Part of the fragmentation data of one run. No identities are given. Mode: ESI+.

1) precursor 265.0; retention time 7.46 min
MZ | Int.
153.6 | 14
154.5 | 12
192.7 | 16
204.7 | 21
220.3 | 18
223.7 | 9
232.9 | 12
236.1 | 21
237.2 | 19
246.3 | 38
247.1 | 23
249.6 | 11
264.7 | 100
265.4 | 9

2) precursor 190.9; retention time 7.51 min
MZ | Int.
70.9 | 100
96.9 | 52
118.0 | 8
130.9 | 21
135.1 | 7
136.9 | 11
148.8 | 65
158.3 | 34
159.0 | 24
160.8 | 34
165.9 | 25
166.9 | 47
167.8 | 10
172.8 | 24

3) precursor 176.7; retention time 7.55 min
MZ | Int.
113.9 | 6
121.2 | 10
128.4 | 4
132.0 | 3
133.3 | 3
133.9 | 9
149.0 | 24
152.8 | 3
158.8 | 100
159.9 | 4
161.2 | 4
165.8 | 4
176.7 | 69

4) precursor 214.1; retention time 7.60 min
MZ | Int.
140.7 | 7
157.1 | 7
157.8 | 100
194.4 | 3
195.0 | 18
196.1 | 5
197.0 | 37
205.1 | 4

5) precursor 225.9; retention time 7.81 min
MZ | Int.
159.8 | 21
165.0 | 48
168.0 | 36
169.0 | 44
179.1 | 36
181.1 | 96
197.0 | 100
198.0 | 32
199.1 | 27
201.6 | 39
206.9 | 78
208.1 | 40
209.1 | 32
226.2 | 59

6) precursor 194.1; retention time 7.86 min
MZ | Int.
57.8 | 6
93.9 | 5
105.0 | 3
109.8 | 4
133.2 | 7
135.0 | 99
138.0 | 100
147.2 | 3
154.3 | 3
164.0 | 9
165.0 | 15
169.7 | 10
175.0 | 12
175.7 | 13

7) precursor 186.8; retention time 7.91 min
MZ | Int.
102.8 | 10
114.8 | 18
128.9 | 43
135.4 | 12
146.6 | 38
153.8 | 11
154.7 | 33
158.1 | 18
159.0 | 38
163.8 | 100
168.9 | 39
172.8 | 39
181.5 | 66
183.3 | 12

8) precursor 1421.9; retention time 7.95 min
MZ | Int.
845.9 | 10
866.1 | 15
866.9 | 12
878.1 | 15
958.4 | 8
977.9 | 17
1078.2 | 24
1079.2 | 10
1090.0 | 43
1178.0 | 19
1179.1 | 8
1190.0 | 90
1191.0 | 10
1289.9 | 100

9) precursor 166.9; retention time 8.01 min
MZ | Int.
107.0 | 12
120.0 | 19
122.9 | 7
125.6 | 24
130.6 | 6
137.5 | 14
139.1 | 31
142.4 | 21
143.5 | 83
149.0 | 100
159.1 | 6
161.6 | 39
164.2 | 10
166.8 | 11

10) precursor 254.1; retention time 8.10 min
MZ | Int.
194.1 | 72
195.1 | 100
198.3 | 5
209.8 | 4
212.1 | 5
215.3 | 4
220.4 | 7
225.2 | 4
236.1 | 8
237.0 | 53

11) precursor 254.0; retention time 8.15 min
MZ | Int.
152.7 | 4
158.4 | 4
194.1 | 56
195.1 | 100
199.8 | 4
208.3 | 7
218.2 | 4
225.5 | 8
227.5 | 6
228.6 | 12
236.2 | 7
237.1 | 35
244.4 | 10
254.0 | 4

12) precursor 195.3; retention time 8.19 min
MZ | Int.
58.1 | 5
124.6 | 5
135.0 | 24
136.3 | 5
137.3 | 13
138.0 | 100
139.0 | 5
152.8 | 6
166.9 | 6
171.7 | 5
195.3 | 5

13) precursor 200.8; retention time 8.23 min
MZ | Int.
101.1 | 5
110.9 | 13
125.9 | 5
128.0 | 4
128.8 | 100
146.8 | 22
152.0 | 3
153.1 | 4
176.6 | 3
182.3 | 14
183.0 | 31
201.0 | 3

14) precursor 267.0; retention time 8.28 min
MZ | Int.
120.2 | 12
202.9 | 89
207.1 | 18
211.1 | 18
218.0 | 12
219.0 | 13
219.7 | 36
220.5 | 100
221.9 | 18
230.6 | 19
243.5 | 27
248.9 | 48
258.4 | 17
266.9 | 30

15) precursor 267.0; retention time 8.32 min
MZ | Int.
120.0 | 27
190.2 | 7
202.8 | 100
216.1 | 11
217.2 | 7
218.5 | 25
219.7 | 36
220.5 | 62
221.9 | 17
242.7 | 7
243.6 | 21
248.9 | 16
262.8 | 10
266.8 | 12

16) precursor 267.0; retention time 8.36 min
MZ | Int.
120.1 | 20
202.0 | 9
202.9 | 100
211.9 | 6
212.9 | 7
216.2 | 10
217.7 | 6
218.8 | 9
220.3 | 91
222.1 | 16
239.0 | 13
239.7 | 6
243.4 | 29
249.1 | 6

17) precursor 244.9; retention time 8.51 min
MZ | Int.
125.0 | 5
152.8 | 11
181.1 | 100
227.0 | 59

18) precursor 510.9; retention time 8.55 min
MZ | Int.
267.0 | 100
283.2 | 27
289.0 | 29
301.0 | 41
334.0 | 23
366.8 | 30
431.9 | 26
455.0 | 23
464.0 | 20
470.5 | 18
471.3 | 17
474.0 | 77
482.0 | 28
510.5 | 40

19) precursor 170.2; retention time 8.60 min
MZ | Int.
70.0 | 39
71.7 | 28
91.9 | 6
110.1 | 7
111.0 | 8
111.8 | 22
128.0 | 41
152.1 | 100
153.0 | 35
168.5 | 8

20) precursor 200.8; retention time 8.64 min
MZ | Int.
101.0 | 4
110.9 | 13
128.0 | 6
128.8 | 100
146.7 | 21
158.8 | 3
176.6 | 5
181.9 | 8
182.9 | 34

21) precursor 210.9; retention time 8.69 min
MZ | Int.
70.0 | 27
70.9 | 7
86.0 | 47
110.1 | 8
124.0 | 6
126.9 | 6
138.0 | 12
140.8 | 8
152.9 | 6
154.9 | 10
175.0 | 9
183.1 | 100
193.0 | 39
194.2 | 36

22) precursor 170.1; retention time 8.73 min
MZ | Int.
70.0 | 48
71.4 | 3
72.0 | 14
111.4 | 21
112.1 | 12
128.0 | 43
135.2 | 6
152.0 | 100
153.1 | 78
169.9 | 3

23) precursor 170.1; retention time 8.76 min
MZ | Int.
67.0 | 4
69.4 | 10
70.1 | 72
72.0 | 9
110.0 | 4
111.1 | 19
111.9 | 42
113.0 | 5
123.1 | 4
127.9 | 53
135.2 | 4
151.0 | 5
152.1 | 100
153.0 | 54

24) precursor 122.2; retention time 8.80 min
MZ | Int.
91.3 | 7
93.9 | 18
104.1 | 52
104.9 | 100
106.5 | 8

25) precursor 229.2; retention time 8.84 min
MZ | Int.
110.9 | 7
128.8 | 44
140.9 | 12
146.8 | 43
171.5 | 3
193.0 | 15
209.9 | 3
210.9 | 100

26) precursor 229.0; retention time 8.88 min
MZ | Int.
70.8 | 9
101.0 | 10
110.9 | 14
115.8 | 4
128.8 | 65
140.9 | 19
145.6 | 8
146.8 | 75
153.9 | 6
169.0 | 4
193.0 | 29
210.2 | 14
210.9 | 100

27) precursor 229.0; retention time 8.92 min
MZ | Int.
100.7 | 5
128.8 | 51
140.8 | 4
145.0 | 4
146.0 | 5
146.8 | 53
193.0 | 9
210.1 | 9
210.9 | 100
212.0 | 3

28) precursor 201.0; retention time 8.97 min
MZ | Int.
101.0 | 4
110.9 | 20
128.0 | 8
128.8 | 100
146.8 | 19
165.2 | 4
181.9 | 4
182.9 | 18

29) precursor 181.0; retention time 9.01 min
MZ | Int.
70.0 | 15
84.1 | 5
85.7 | 3
125.0 | 100
152.1 | 9
153.0 | 75
153.9 | 4

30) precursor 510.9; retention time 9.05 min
MZ | Int.
266.9 | 100
307.2 | 7
318.4 | 4
334.8 | 4
350.7 | 4
381.1 | 7
403.9 | 6
422.1 | 4
424.5 | 4
429.1 | 6
447.2 | 52
487.4 | 7
493.0 | 14
501.3 | 19

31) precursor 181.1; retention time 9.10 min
MZ | Int.
69.9 | 9
74.0 | 4
83.9 | 9
124.1 | 11
125.0 | 100
152.2 | 10
153.0 | 62

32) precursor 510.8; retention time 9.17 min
MZ | Int.
181.3 | 4
266.2 | 10
267.0 | 65
300.3 | 4
302.4 | 18
318.2 | 4
428.3 | 4
447.1 | 100
456.5 | 8
464.0 | 5
474.0 | 21
474.9 | 10
482.7 | 10
493.1 | 8

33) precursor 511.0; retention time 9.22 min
MZ | Int.
245.1 | 6
266.9 | 73
302.2 | 11
316.5 | 5
334.8 | 4
419.0 | 5
434.1 | 5
447.0 | 100
448.0 | 6
450.9 | 4
463.1 | 4
464.3 | 8
475.1 | 6
480.8 | 4

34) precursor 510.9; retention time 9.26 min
MZ | Int.
254.5 | 5
267.0 | 53
284.8 | 11
301.7 | 5
302.7 | 10
431.0 | 4
447.1 | 100
462.3 | 10
463.3 | 5
464.5 | 5
474.8 | 5
487.4 | 7
493.1 | 4
510.9 | 6

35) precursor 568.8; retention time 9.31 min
MZ | Int.
199.1 | 7
266.9 | 18
316.8 | 6
317.6 | 6
324.9 | 100
455.2 | 6
459.3 | 6
520.8 | 6
521.9 | 8
533.7 | 10
550.0 | 7
551.1 | 10
566.9 | 13
569.0 | 7

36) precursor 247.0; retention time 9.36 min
MZ | Int.
181.1 | 75
182.1 | 100
183.1 | 65
228.0 | 4
228.9 | 10
230.0 | 4

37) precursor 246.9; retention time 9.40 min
MZ | Int.
181.1 | 35
182.1 | 40
183.1 | 100
219.0 | 4
228.0 | 7
228.9 | 12

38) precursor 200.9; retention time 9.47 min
MZ | Int.
101.0 | 4
110.9 | 10
126.9 | 3
127.8 | 4
128.7 | 100
129.8 | 3
130.8 | 5
141.9 | 5
146.8 | 14
159.1 | 12
164.0 | 4
182.0 | 8
182.9 | 29
201.2 | 8

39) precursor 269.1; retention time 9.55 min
MZ | Int.
135.9 | 5
204.9 | 100
209.2 | 7
213.5 | 17
219.2 | 9
220.1 | 11
221.5 | 44
222.3 | 48
226.3 | 7
240.8 | 9
242.8 | 8
244.8 | 9
245.7 | 16
268.7 | 7

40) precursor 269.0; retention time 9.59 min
MZ | Int.
186.1 | 7
204.8 | 100
210.0 | 6
213.2 | 5
214.5 | 5
219.0 | 16
220.0 | 9
221.7 | 12
222.4 | 44
242.0 | 6
242.7 | 10
244.3 | 8
245.5 | 24
258.5 | 8

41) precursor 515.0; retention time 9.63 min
MZ | Int.
269.1 | 100
276.8 | 35
309.2 | 28
332.7 | 38
451.9 | 38
452.9 | 24
457.7 | 29
459.7 | 23
477.7 | 28
483.9 | 89
485.0 | 50
488.4 | 24
496.3 | 24
503.5 | 34

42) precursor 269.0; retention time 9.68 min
MZ | Int.
136.0 | 15
186.5 | 10
204.0 | 11
204.9 | 53
217.6 | 9
220.8 | 11
222.1 | 48
222.8 | 15
239.3 | 11
240.7 | 23
241.7 | 40
242.5 | 100
245.5 | 28
258.8 | 16

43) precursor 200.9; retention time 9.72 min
MZ | Int.
87.0 | 4
110.9 | 6
128.3 | 20
128.9 | 24
146.8 | 16
153.1 | 25
154.8 | 8
156.0 | 4
172.1 | 5
173.0 | 100
177.3 | 4
182.3 | 4
182.9 | 51

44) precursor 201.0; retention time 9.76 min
MZ | Int.
85.8 | 4
87.0 | 6
128.9 | 12
153.1 | 25
154.9 | 7
172.2 | 3
172.9 | 100
182.9 | 48

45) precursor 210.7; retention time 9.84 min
MZ | Int.
70.0 | 30
71.0 | 4
86.0 | 26
127.0 | 4
138.2 | 15
155.0 | 17
164.0 | 4
166.2 | 8
182.0 | 8
182.9 | 100
192.9 | 18
194.0 | 25

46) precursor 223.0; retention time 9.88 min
MZ | Int.
111.2 | 21
130.0 | 99
132.2 | 20
137.9 | 27
148.9 | 24
163.0 | 19
166.9 | 21
171.8 | 26
178.0 | 38
194.4 | 30
204.0 | 63
205.1 | 100
210.7 | 50
212.8 | 27

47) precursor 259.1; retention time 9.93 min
MZ | Int.
130.0 | 28
171.0 | 19
176.3 | 31
185.1 | 25
187.9 | 22
202.6 | 49
216.8 | 24
229.9 | 30
230.9 | 49
232.0 | 21
232.9 | 22
235.0 | 33
240.8 | 100
259.1 | 45

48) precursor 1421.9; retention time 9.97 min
MZ | Int.
865.9 | 15
867.1 | 9
977.9 | 21
1077.9 | 23
1078.8 | 13
1090.0 | 28
1091.2 | 18
1177.8 | 30
1178.8 | 7
1190.0 | 79
1191.0 | 35
1285.6 | 7
1290.0 | 100
1291.0 | 22

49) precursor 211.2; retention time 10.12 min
MZ | Int.
70.0 | 43
85.9 | 36
127.0 | 16
138.1 | 25
141.0 | 44
147.0 | 6
154.7 | 17
164.8 | 14
166.1 | 11
168.6 | 52
183.0 | 100
183.9 | 10
192.9 | 33
194.0 | 5

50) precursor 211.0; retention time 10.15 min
MZ | Int.
69.9 | 26
85.3 | 12
86.0 | 36
124.6 | 7
138.0 | 10
140.9 | 47
155.1 | 14
167.1 | 8
168.8 | 65
174.6 | 11
183.0 | 100
193.0 | 17
194.0 | 17
208.9 | 5

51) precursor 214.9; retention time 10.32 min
MZ | Int.
140.9 | 17
153.0 | 4
157.8 | 25
169.0 | 35
187.1 | 7
196.4 | 3
197.0 | 100

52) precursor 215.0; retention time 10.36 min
MZ | Int.
140.2 | 4
141.0 | 19
153.1 | 5
157.8 | 26
168.3 | 4
169.1 | 37
187.0 | 6
197.0 | 100

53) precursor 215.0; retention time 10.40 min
MZ | Int.
140.3 | 3
140.9 | 16
157.8 | 23
169.0 | 26
187.0 | 5
197.0 | 100

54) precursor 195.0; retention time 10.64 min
MZ | Int.
71.9 | 7
109.2 | 5
135.0 | 16
135.6 | 6
137.2 | 8
138.0 | 100
139.1 | 5
151.2 | 9
152.6 | 13
153.8 | 8
171.6 | 12
176.0 | 8
180.9 | 9
194.8 | 11

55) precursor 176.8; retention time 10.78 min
MZ | Int.
68.6 | 3
114.1 | 8
116.8 | 5
135.0 | 7
148.0 | 7
148.9 | 7
158.9 | 100
172.7 | 3
176.9 | 38

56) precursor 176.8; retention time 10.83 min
MZ | Int.
119.3 | 8
120.0 | 8
121.1 | 12
135.0 | 10
135.9 | 8
138.7 | 13
149.0 | 54
158.4 | 40
159.0 | 100
161.3 | 8
162.5 | 8
166.8 | 10
174.2 | 11
176.9 | 61

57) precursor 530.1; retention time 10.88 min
MZ | Int.
230.6 | 91
331.6 | 48
332.6 | 71
425.6 | 38
434.4 | 63
437.7 | 70
440.5 | 98
446.4 | 100
452.5 | 55
474.5 | 40
477.9 | 52
493.7 | 52
497.9 | 65
525.8 | 43

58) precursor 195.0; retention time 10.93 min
MZ | Int.
109.6 | 10
124.9 | 40
134.1 | 11
135.1 | 15
138.1 | 100
151.1 | 7
152.1 | 13
152.8 | 40
154.0 | 7
166.0 | 9
170.6 | 7
171.5 | 13
177.6 | 12
194.7 | 11

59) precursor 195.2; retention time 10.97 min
MZ | Int.
125.0 | 16
132.9 | 8
135.0 | 19
138.0 | 100
139.0 | 3
152.8 | 41
166.9 | 4
170.9 | 5
171.6 | 8
181.0 | 4
194.9 | 5

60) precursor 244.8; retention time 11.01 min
MZ | Int.
70.0 | 5
96.7 | 5
163.1 | 8
174.9 | 9
181.1 | 100
185.0 | 5
199.3 | 6
209.3 | 5
216.0 | 4
217.3 | 8
227.0 | 32
228.2 | 6
235.7 | 4
245.0 | 11

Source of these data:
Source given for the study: lichen-associated bacterial communities
Acquired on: Ion trap LC/MS Thermo
Preparation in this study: Bacterial extracts analysed by LC-MS on a Thermo ion trap instrument in positive ionisation mode.
Method: positive mode, ion trap LC-MS
Study: lichen-associated bacterial communities extracts positive mode
